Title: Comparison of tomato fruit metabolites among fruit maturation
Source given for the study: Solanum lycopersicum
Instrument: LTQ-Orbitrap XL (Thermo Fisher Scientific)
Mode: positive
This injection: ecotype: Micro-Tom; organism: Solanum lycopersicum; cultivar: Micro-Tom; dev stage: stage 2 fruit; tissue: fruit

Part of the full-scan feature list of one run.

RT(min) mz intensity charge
11.77 364.142 4.4e4 -
11.77 198.895 4.4e4 -
11.80 212.092 3.6e5 -
11.80 163.060 2.1e5 -
11.80 404.191 6.9e4 -
11.80 158.096 6.6e4 -
11.80 246.170 6.3e4 -
11.80 575.296 5.8e4 1
11.80 225.112 5.5e4 -
11.80 427.136 3.8e4 -
11.82 254.102 3.3e5 -
11.82 180.087 1.9e5 -
11.82 204.087 1.2e5 -
11.82 248.113 1.2e5 -
11.82 392.191 9.5e4 1
11.82 387.165 5.1e4 -
11.85 340.160 1.6e5 1
11.85 198.097 1.6e5 -
11.85 556.239 1.4e5 1
11.85 238.071 1.4e5 1
11.85 218.081 1.3e5 -
11.85 341.138 6.8e4 -
11.85 213.112 4.8e4 -
11.85 231.113 4.6e4 -
11.85 162.076 4.1e4 -
11.88 166.086 2.0e5 1
11.88 236.092 1.2e5 -
11.88 146.081 5.4e4 -
11.88 104.071 5.2e4 -
11.88 184.097 4.7e4 -
11.88 219.076 4.0e4 -
11.90 474.260 1.0e5 1
11.90 464.213 5.7e4 -
11.93 225.148 3.3e5 1
11.93 404.228 3.3e5 1
11.93 189.127 2.7e5 1
11.93 382.207 6.9e4 -
11.98 304.175 5.8e4 -
12.01 184.175 4.5e4 -
12.04 276.217 2.1e5 1
12.04 437.202 9.6e4 1
12.04 153.127 3.9e4 -
12.06 166.086 1.9e5 -
12.06 487.192 1.3e5 1
12.06 325.139 7.1e4 -
12.06 454.228 4.7e4 -
12.06 419.191 4.6e4 -
12.09 195.085 9.3e4 -
12.09 504.219 7.0e4 -
12.09 246.134 4.0e4 -
12.11 204.087 1.4e5 1
12.11 184.097 4.5e4 -
12.13 444.165 3.4e5 1
12.13 462.176 3.0e5 1
12.13 237.087 2.4e5 -
12.13 163.060 2.3e5 -
12.13 198.097 2.3e5 1
12.13 180.087 2.2e5 -
12.13 143.034 1.4e5 -
12.13 104.071 6.5e4 -
12.13 852.313 5.9e4 -
12.13 144.066 5.9e4 -
12.13 161.044 5.4e4 -
12.13 255.106 5.2e4 -
12.13 220.060 3.9e4 -
12.13 414.045 3.9e4 -
12.13 540.612 3.8e4 -
12.16 387.128 2.1e5 1
12.16 404.155 1.6e5 1
12.16 207.065 1.2e5 1
12.16 596.255 4.6e4 1
12.16 614.302 4.5e4 -
12.18 230.175 1.2e5 -
12.18 626.229 4.5e4 -
12.18 290.150 3.9e4 -
12.21 524.234 1.1e5 1
12.21 406.243 8.5e4 1
12.21 475.211 6.0e4 1
12.21 209.154 6.0e4 -
12.21 390.643 4.5e4 -
12.21 806.308 4.0e4 -
12.21 499.145 3.8e4 -
12.25 400.218 1.3e5 1
12.25 356.191 9.9e4 1
12.25 584.255 6.9e4 1
12.28 337.187 1.1e5 1
12.30 320.243 1.0e5 1
12.30 556.148 5.1e4 -
12.30 386.139 3.8e4 -
12.33 180.087 2.0e5 -
12.33 186.076 3.9e4 -
12.35 816.350 7.3e4 1
12.35 146.053 6.0e4 -
12.35 213.095 4.7e4 -
12.40 638.229 1.6e5 1
12.43 361.149 2.6e5 1
12.43 523.202 8.7e4 1
12.43 171.102 4.6e4 -
12.43 404.191 4.3e4 -
12.46 420.186 9.7e4 1
12.46 527.286 9.5e4 1
12.46 413.207 3.9e4 -
12.46 456.171 3.8e4 -
12.49 274.201 9.8e4 1
12.54 635.248 9.9e4 1
12.54 675.782 9.2e4 2
12.54 340.197 7.9e4 1
12.54 889.261 4.1e4 -
12.59 628.245 1.0e5 1
12.59 177.055 5.1e4 -
12.59 161.044 4.7e4 -
12.62 384.223 1.3e5 1
12.62 205.143 6.6e4 -
12.62 582.276 6.3e4 1
12.64 336.155 8.7e4 2
12.64 203.128 3.8e4 -
12.67 211.133 1.7e5 1
12.67 391.196 1.5e5 1
12.67 382.207 1.2e5 1
12.67 390.139 8.2e4 2
12.67 445.134 7.2e4 -
12.67 373.113 6.6e4 -
12.67 326.181 3.8e4 1
12.70 436.254 5.0e4 -
12.73 526.249 5.0e4 -
12.76 214.107 5.6e4 -
12.76 213.095 5.1e4 -
12.78 469.131 1.0e5 1
12.78 492.207 9.8e4 1
12.78 702.297 7.2e4 1
12.78 146.081 6.9e4 -
12.81 295.102 2.7e5 1
12.81 153.055 1.6e5 -
12.81 337.176 1.3e5 1
12.81 484.200 1.1e5 1
12.81 285.097 9.1e4 -
12.81 442.192 8.9e4 1
12.81 192.066 7.7e4 -
12.81 110.060 4.1e4 -
12.84 254.102 3.6e5 1
12.84 236.092 1.4e5 -
12.84 224.055 1.2e5 -
12.84 206.081 9.6e4 -
12.84 556.148 7.2e4 1
12.84 104.071 5.6e4 -
12.84 447.150 5.2e4 -
12.84 385.092 4.5e4 -
12.84 253.071 4.2e4 -
12.84 228.087 3.8e4 -
12.86 252.087 1.1e5 -
12.86 422.202 4.9e4 -
12.86 198.897 3.9e4 -
12.89 419.191 5.6e4 1
12.89 437.202 5.4e4 -
12.92 525.218 1.4e5 1
12.92 542.244 7.0e4 1
12.92 201.112 6.9e4 -
12.92 363.165 6.8e4 -
12.92 153.127 5.3e4 -
12.92 512.270 4.2e4 -
12.95 675.320 1.3e5 1
12.98 444.165 1.2e5 1
12.98 524.234 4.9e4 -
13.00 462.176 2.6e5 1
13.00 398.202 5.0e4 -
13.05 391.196 1.1e5 1
13.05 503.223 5.5e4 -
13.13 339.107 2.7e5 1
13.13 387.128 1.3e5 1
13.13 548.234 1.2e5 1
13.13 369.118 1.0e5 1
13.13 207.065 8.7e4 -
13.13 357.118 4.2e4 -
13.13 147.044 4.1e4 -
13.13 635.248 4.0e4 -
13.16 436.218 7.1e4 -
13.16 185.107 5.1e4 -
13.16 364.233 4.5e4 -
13.16 272.270 4.3e4 -
13.16 213.148 4.2e4 -
13.19 336.202 3.9e4 -
13.24 352.160 1.4e5 1
13.24 126.055 1.0e5 -
13.24 206.045 8.2e4 -
13.24 264.147 5.4e4 -
13.24 418.207 4.6e4 -
13.24 180.066 3.8e4 -
13.27 452.249 2.3e5 1
13.27 337.187 1.4e5 1
13.27 290.196 8.8e4 -
13.27 184.097 4.7e4 -
13.29 207.102 1.3e5 -
13.29 404.191 1.0e5 1
13.29 387.165 8.4e4 1
13.29 225.112 5.3e4 -
13.32 561.193 4.1e4 -
13.34 652.281 1.4e5 1
13.34 654.297 6.8e4 1
13.34 374.145 4.4e4 -
13.37 693.235 8.1e4 1
13.37 475.211 7.0e4 1
13.43 432.280 4.6e4 -
13.46 742.213 8.9e4 1
13.46 540.229 4.8e4 -
13.56 492.207 2.3e5 1
13.56 219.076 4.4e4 -
13.59 757.218 2.5e5 1
13.59 256.081 3.8e4 -
13.64 628.245 6.8e4 1
13.67 352.160 8.5e4 -
13.67 434.202 6.8e4 -
13.70 465.281 8.3e4 1
13.70 364.197 4.7e4 -
13.73 240.159 3.4e5 1
13.73 582.276 1.7e5 1
13.73 470.177 4.6e4 -
13.76 238.071 1.9e5 -
13.76 198.892 3.8e4 -
13.78 218.081 1.5e5 -
13.78 459.216 9.1e4 1
13.78 444.244 3.9e4 -
13.81 232.191 2.4e5 1
13.81 626.213 4.2e4 -
13.84 437.202 2.0e5 1
13.84 419.191 1.7e5 1
13.84 153.127 1.3e5 -
13.84 454.228 6.5e4 -
13.84 337.092 5.9e4 -
13.84 401.180 4.3e4 -
13.87 384.223 5.0e4 -
13.90 524.234 6.8e4 1
13.90 475.211 3.9e4 -
13.95 368.155 2.0e5 1
13.95 546.254 6.7e4 1
13.95 517.600 5.4e4 3
13.98 255.106 4.4e4 -
14.00 272.270 1.2e5 1
14.00 207.065 9.9e4 -
14.00 219.076 4.8e4 -
14.03 248.113 1.8e5 -
14.03 387.128 1.4e5 1
14.03 369.118 4.2e4 -
14.11 492.186 3.0e5 1
14.11 652.281 1.0e5 1
14.11 474.176 8.1e4 1
14.14 201.008 1.5e5 -
14.14 158.003 1.5e5 -
14.14 182.985 8.9e4 -
14.14 408.259 6.0e4 -
14.14 353.166 5.2e4 -
14.14 318.191 5.1e4 -
14.14 177.034 4.3e4 -
14.17 235.185 3.9e4 -
14.20 351.203 4.2e4 -
14.26 180.087 1.8e5 -
14.26 198.097 1.4e5 -
14.26 346.222 4.3e4 -
14.28 700.281 1.2e5 1
14.28 540.229 1.0e5 1
14.28 315.180 8.1e4 -
14.28 378.249 3.8e4 -
14.31 135.117 1.6e5 -
14.31 153.127 1.5e5 -
14.31 333.191 1.4e5 1
14.31 615.241 9.6e4 1
14.31 350.217 8.2e4 1
14.34 254.102 3.3e5 -
14.34 387.201 5.4e4 -
14.36 207.102 5.9e4 -
14.36 445.134 5.0e4 -
14.36 366.212 4.8e4 -
14.36 468.244 4.1e4 -
14.39 243.123 2.7e5 1
14.39 225.112 9.5e4 -
14.39 556.204 6.1e4 1
14.39 502.228 6.0e4 -
14.39 669.361 4.7e4 -
14.39 304.175 4.5e4 -
14.39 335.184 4.0e4 -
14.42 444.244 7.8e4 -
14.45 582.276 1.3e5 1
14.45 761.250 1.1e5 1
14.45 376.233 3.9e4 -
14.48 384.223 6.3e4 1
14.51 236.092 1.4e5 -
14.51 204.087 1.1e5 -
14.51 224.055 1.1e5 -
14.51 605.238 7.3e4 1
14.51 219.076 5.1e4 -
14.51 682.255 4.8e4 -
14.58 476.306 5.5e4 -
14.61 430.255 1.8e5 1
14.61 364.197 1.4e5 1
14.61 225.148 5.5e4 -
14.61 1020.319 4.2e4 1
14.61 404.228 4.0e4 -
14.61 167.107 3.8e4 -
14.61 392.228 3.7e4 -
14.64 490.228 1.2e5 1
14.64 473.202 1.2e5 1
14.64 629.256 1.0e5 1
14.64 702.297 6.9e4 1
14.64 455.191 4.8e4 -
14.64 207.138 4.0e4 -
14.64 357.359 3.8e4 -
14.67 643.272 5.4e4 1
14.67 179.183 4.6e4 -
14.70 479.202 6.8e4 -
14.73 470.159 7.4e4 -
14.73 302.232 6.9e4 -
14.73 473.213 6.7e4 1
14.73 317.243 4.8e4 -
14.73 742.212 4.6e4 1
14.75 864.483 5.3e4 1
14.80 700.281 8.8e4 1
14.80 213.095 4.5e4 -
14.83 272.113 3.8e4 -
14.89 152.071 3.8e4 -
14.91 214.107 5.7e4 -
14.91 556.239 5.0e4 -
14.91 219.076 4.7e4 -
14.94 482.259 1.8e5 1
14.94 354.176 1.2e5 1
14.94 206.045 7.3e4 -
14.94 304.121 5.8e4 -
14.94 286.111 4.6e4 -
14.97 447.222 1.1e5 1
14.97 465.233 8.9e4 1
14.97 539.766 4.4e4 -
15.02 657.252 6.8e4 1
15.02 540.016 6.0e4 -
15.02 510.218 4.7e4 -
15.05 462.176 1.6e5 1
15.08 598.271 1.1e5 -
15.08 282.112 8.9e4 -
15.08 294.134 4.7e4 -
15.11 338.196 6.9e4 -
15.14 249.149 6.1e4 -
15.14 700.281 5.4e4 1
15.14 446.238 5.0e4 -
15.14 442.205 4.1e4 -
15.21 455.191 3.5e5 1
15.21 465.281 1.2e5 1
15.21 437.181 1.0e5 1
15.21 962.423 6.9e4 -
15.21 527.121 6.1e4 -
15.21 249.060 5.5e4 -
15.21 239.164 4.0e4 -
15.21 526.113 3.9e4 -
15.24 207.138 1.8e5 1
15.24 190.131 1.2e5 -
15.24 401.217 7.8e4 -
15.24 495.184 7.2e4 1
15.24 518.260 6.3e4 1
15.24 905.256 4.7e4 1
15.24 419.170 4.1e4 -
15.30 199.096 2.2e5 1
15.30 414.233 1.2e5 1
15.30 343.139 5.0e4 -
15.30 161.044 4.2e4 -
15.33 214.180 2.7e5 1
15.33 459.216 8.8e4 1
15.33 181.086 8.5e4 -
15.33 163.075 5.1e4 -
15.36 219.076 5.0e4 -
15.36 304.248 4.2e4 -
15.38 178.086 6.8e4 -
15.41 188.071 5.1e4 -
15.43 273.087 3.4e5 1
15.43 308.124 2.1e5 1
15.43 607.265 1.7e5 1
15.43 313.079 4.7e4 -
15.45 245.092 1.3e5 -
15.45 581.188 7.6e4 1
15.48 104.071 6.6e4 -
15.48 336.155 4.3e4 -
15.48 291.104 3.8e4 -
15.50 303.050 1.4e5 1
15.50 630.277 7.3e4 1
15.50 210.076 5.3e4 -
15.50 295.092 4.0e4 -
15.53 228.087 4.7e4 -
15.53 253.071 4.6e4 -
15.56 730.292 9.1e4 1
15.56 482.259 4.5e4 -
15.58 760.302 6.4e4 1
15.58 182.081 6.3e4 -
15.61 248.113 2.0e5 -
15.61 111.044 7.0e4 -
15.61 207.138 6.6e4 -
15.63 163.133 6.9e4 -
15.66 320.186 1.6e5 1
15.66 414.233 1.3e5 1
15.66 338.196 8.4e4 1
15.66 500.249 4.8e4 -
15.66 296.270 4.4e4 -
15.66 422.202 4.3e4 -
15.71 520.333 5.2e4 -
15.71 449.165 4.9e4 -
15.73 364.197 1.1e5 1
